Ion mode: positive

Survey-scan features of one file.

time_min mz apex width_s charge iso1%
15.27 575.545 5.1e1 5 - -
15.27 452.438 3.2e1 5 - -
15.28 114.023 3.5e1 6 - -
15.29 586.546 8.6e1 6 - -
15.29 607.610 6.1e1 4 - -
15.29 146.986 3.4e1 5 - -
15.29 667.679 2.9e1 4 - -
15.30 494.474 7.9e1 14 - -
15.30 553.564 7.7e1 9 - -
15.31 593.584 6.4e1 5 - -
15.31 555.568 5.9e1 4 - -
15.31 464.433 3.4e1 3 - -
15.33 140.997 8.8e1 4 - -
15.33 630.611 7.4e1 4 - -
15.33 605.608 5.1e1 3 - -
15.34 632.632 9.0e1 4 - -
15.34 504.476 4.4e1 3 - -
15.35 646.639 9.1e1 7 - -
15.35 619.611 7.2e1 9 - -
15.35 598.490 2.3e1 4 - -
15.35 705.712 2.2e1 4 - -
15.35 110.524 2.1e1 6 - -
15.36 569.625 4.1e1 3 - -
15.36 144.987 8.5e1 17 - -
15.36 660.647 7.0e1 3 - -
15.36 643.601 3.9e1 5 - -
15.36 114.019 3.7e1 5 - -
15.36 714.665 3.0e1 5 - -
15.37 537.533 7.4e1 4 - -
15.38 558.512 5.8e1 6 - -
15.38 573.523 4.7e1 5 - -
15.38 587.539 4.5e1 5 - -
15.38 659.628 4.1e1 5 - -
15.39 648.660 9.7e1 4 - -
15.39 618.604 9.2e1 3 - -
15.39 243.872 1.8e1 3 - -
15.40 495.486 4.4e1 3 - -
15.40 687.652 3.0e1 6 - -
15.41 521.499 4.9e1 4 - -
15.41 464.409 2.2e1 4 - -
